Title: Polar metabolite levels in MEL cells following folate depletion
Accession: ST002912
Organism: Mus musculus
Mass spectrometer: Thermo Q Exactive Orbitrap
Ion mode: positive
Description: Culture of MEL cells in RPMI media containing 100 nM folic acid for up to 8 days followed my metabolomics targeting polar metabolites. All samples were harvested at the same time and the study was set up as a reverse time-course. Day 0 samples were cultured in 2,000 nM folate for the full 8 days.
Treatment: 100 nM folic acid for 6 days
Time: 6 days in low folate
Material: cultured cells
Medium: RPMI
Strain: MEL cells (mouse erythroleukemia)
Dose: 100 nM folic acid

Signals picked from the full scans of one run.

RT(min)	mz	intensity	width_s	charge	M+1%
4.37	242.100	8.7e5	42	-	-
4.57	220.118	2.2e7	43	1	10
4.57	245.095	2.2e6	41	1	11
4.57	281.099	1.9e6	21	1	11
4.59	120.081	8.4e5	7	-	-
4.69	117.085	2.3e7	17	-	-
4.69	233.162	1.5e6	13	1	9
4.71	241.154	4.7e6	26	1	15
4.76	215.139	1.8e6	29	1	11
4.83	111.092	1.0e6	7	-	-
4.86	113.107	3.3e6	223	-	-
4.86	229.154	1.3e6	23	1	12
4.90	166.086	4.9e7	17	1	10
4.90	176.113	4.6e7	19	-	-
4.90	120.081	1.5e7	17	1	8
4.90	129.105	1.0e7	17	-	-
4.90	175.110	3.7e6	19	-	-
4.90	172.106	3.5e6	17	-	-
4.90	126.101	9.2e5	17	-	-
4.93	143.081	8.2e5	17	-	-
4.98	88.076	1.1e6	77	-	-
5.14	111.092	1.1e6	32	-	-
5.32	137.046	1.1e6	19	1	6
5.34	132.102	1.0e7	6	-	-
5.34	139.119	5.1e6	6	-	-
5.34	118.086	3.8e6	7	-	-
5.34	112.051	1.7e6	22	1	6
5.34	142.063	1.6e6	19	-	-
5.51	113.107	3.2e6	30	-	-
5.53	132.102	3.9e7	19	1	6
5.53	139.119	2.1e7	19	-	-
5.53	138.116	8.9e5	19	-	-
5.56	111.092	1.0e6	32	-	-
5.65	259.103	1.5e6	16	1	10
5.72	127.061	2.5e6	6	-	-
5.82	162.076	2.9e7	12	-	-
5.82	127.061	7.2e6	6	-	-
5.82	112.050	3.7e6	7	-	-
5.82	204.123	2.1e6	22	1	11
5.84	182.165	1.0e6	262	-	-
5.92	112.051	6.2e6	7	1	5
5.92	113.107	2.3e6	49	-	-
5.92	130.159	1.9e6	33	-	-
5.92	223.094	1.2e6	13	1	8
5.94	127.061	1.0e7	14	1	5
5.99	115.123	1.4e6	279	-	-
5.99	92.110	1.3e6	19	-	-
6.01	162.076	4.2e7	16	1	6
6.01	132.102	3.5e7	19	-	-
6.01	139.119	1.8e7	20	-	-
6.01	86.096	7.6e6	12	1	6
6.01	130.050	2.0e6	17	1	5
6.01	145.049	1.1e6	23	1	7
6.01	116.071	1.1e6	24	1	7
6.04	118.086	6.8e6	79	-	-
6.06	86.096	5.9e6	4	-	-
6.08	150.058	2.0e6	6	-	-
6.13	86.096	5.1e6	9	-	-
6.16	150.058	5.3e6	4	-	-
6.16	156.072	3.3e6	7	-	-
6.30	150.058	1.4e7	4	-	-
6.30	156.072	9.5e6	9	-	-
6.40	205.097	5.8e6	22	1	12
6.40	188.071	2.8e6	20	1	12
6.40	138.049	2.7e6	12	-	-
6.40	216.134	1.3e6	22	-	-
6.42	150.058	1.8e7	12	1	6
6.42	156.072	1.4e7	17	-	-
6.42	133.032	1.4e6	22	1	7
6.59	222.097	4.9e6	20	1	8
6.59	115.123	1.5e6	80	-	-
6.59	267.155	6.0e6	19	-	-
6.61	204.087	5.8e6	20	1	8
6.61	244.079	1.9e6	19	1	8
6.61	186.076	1.8e6	20	1	9
6.69	224.113	5.4e6	19	1	8
6.69	246.094	1.1e6	19	1	11
6.73	118.123	5.1e6	13	1	7
6.76	152.057	2.2e6	6	-	-
6.86	152.057	3.6e6	6	1	5
7.03	184.181	1.6e6	227	-	-
7.03	159.149	9.9e5	337	-	-
7.03	158.165	8.3e5	387	-	-
7.06	158.154	2.1e6	17	1	10
7.10	146.165	2.5e6	27	1	8
7.18	189.087	4.7e6	9	1	7
7.18	205.118	3.5e6	9	1	9
7.18	130.050	2.1e6	9	-	-
7.18	257.186	9.0e5	10	1	12
7.22	352.123	4.4e6	8	1	13
7.22	139.050	2.8e6	11	-	-
7.22	187.108	2.7e6	11	1	9
7.22	190.107	1.6e6	9	1	8
7.22	165.066	8.5e5	11	-	-
7.22	397.181	8.1e5	7	1	15
7.26	118.086	1.9e7	14	1	6
7.26	124.100	9.2e6	11	-	-
7.26	72.081	1.8e6	14	-	-
7.26	77.091	1.3e6	11	-	-
7.29	70.065	3.2e6	7	-	-
7.29	244.094	2.3e6	14	1	6
7.29	113.107	2.1e6	34	-	-
7.29	144.982	1.0e6	98	-	-
7.29	111.092	1.0e6	139	-	-
7.29	210.196	8.6e5	48	-	-
7.33	139.123	2.3e6	167	-	-
7.33	166.072	2.2e6	18	1	6
7.33	175.071	1.6e6	11	-	-
7.33	116.065	1.5e6	14	-	-
7.33	240.109	1.5e6	21	-	-
7.41	116.066	3.0e6	9	-	-
7.41	337.160	1.1e6	23	-	-
7.45	117.074	3.1e7	18	1	7
7.45	70.065	1.0e7	16	1	6
7.45	116.066	3.4e6	9	-	-
7.45	121.081	1.7e6	18	-	-
7.45	231.134	1.7e6	16	-	-
7.45	116.105	1.3e6	9	-	-
7.45	152.047	1.3e6	225	-	-
7.45	75.076	1.2e6	16	-	-
7.45	116.037	1.2e6	14	-	-
7.49	116.071	5.0e8	18	1	0
7.49	122.084	5.7e7	18	-	-
7.49	241.154	6.0e6	21	1	13
7.52	116.104	9.3e5	9	-	-
7.68	182.081	3.3e7	16	1	10
7.68	192.108	1.7e7	16	-	-
7.68	165.055	4.7e6	16	1	11
7.68	136.076	3.0e6	16	1	9
7.68	174.085	2.1e6	16	-	-
7.68	122.081	1.4e6	14	-	-
7.68	188.101	1.2e6	14	-	-
7.68	191.105	1.1e6	16	-	-
7.68	123.044	1.0e6	14	1	8
7.71	206.102	3.9e6	16	1	9
7.71	229.154	2.1e6	16	1	11
7.71	145.100	1.6e6	16	-	-
7.75	146.081	1.6e6	14	1	7
7.75	139.123	1.4e6	64	-	-
7.91	162.112	1.1e7	14	1	7
7.91	144.982	1.0e6	35	-	-
7.95	810.132	1.4e6	18	1	29
8.10	264.107	4.3e6	13	1	11
8.10	252.108	1.1e6	13	1	11
8.22	173.092	4.1e6	14	1	7
8.22	244.129	9.3e5	16	1	12
8.25	166.053	1.8e6	14	1	5
8.35	279.118	7.3e6	14	1	10
8.41	247.057	7.3e6	12	1	6
8.41	344.091	1.6e6	10	1	12
8.41	213.016	8.7e5	14	-	-
8.43	269.039	8.5e5	10	1	6
8.52	255.072	8.5e5	16	-	-
8.56	237.108	7.0e6	14	1	9
8.56	247.140	9.9e5	14	1	9
8.56	201.016	9.6e5	14	-	-
8.58	383.399	1.1e6	17	1	28
8.60	212.095	2.0e7	23	1	7
8.60	254.069	9.8e6	16	-	-
8.60	238.092	3.7e6	11	1	9
8.60	255.118	3.1e6	9	1	7
8.60	253.103	1.8e6	10	1	9
8.60	232.042	1.5e6	23	-	-
8.62	265.103	1.3e6	13	1	9
8.64	209.077	1.7e6	18	-	-
8.64	225.071	1.7e6	18	1	9
8.68	174.040	1.3e7	18	-	-
8.68	210.061	1.1e7	18	1	6
8.68	192.050	9.8e6	18	-	-
8.68	208.045	1.2e6	16	-	-
8.68	156.029	9.3e5	16	-	-
8.71	276.191	2.8e6	14	1	13
8.71	74.096	2.3e6	162	-	-
8.71	190.034	9.8e5	18	-	-
8.71	228.071	9.1e5	11	-	-
8.71	148.060	8.7e5	20	-	-
8.73	274.092	2.8e6	10	1	12
8.75	302.070	2.0e6	10	1	8
8.75	146.045	1.7e6	16	-	-
8.75	179.040	1.2e6	16	-	-
8.75	177.043	1.2e6	16	-	-
8.75	287.043	9.8e5	14	-	-
8.75	283.049	9.1e5	14	-	-
8.75	175.043	8.7e5	16	-	-
8.77	338.050	3.3e6	15	-	-
8.77	340.047	2.5e6	15	-	-
8.77	285.046	1.4e6	14	-	-
8.77	349.117	1.4e6	20	1	10
8.79	198.097	1.9e7	11	1	7
8.79	713.066	9.7e6	16	1	7
8.79	711.069	8.2e6	16	1	7
8.79	180.086	5.5e6	11	-	-
8.79	717.060	4.8e6	16	1	6
8.79	709.072	4.1e6	16	-	-
8.79	203.052	3.8e6	9	-	-
8.79	338.341	2.3e6	17	1	29
8.79	130.050	1.9e6	20	-	-
8.79	226.128	1.8e6	16	-	-
8.79	336.053	1.7e6	12	-	-
8.79	446.053	1.6e6	12	-	-
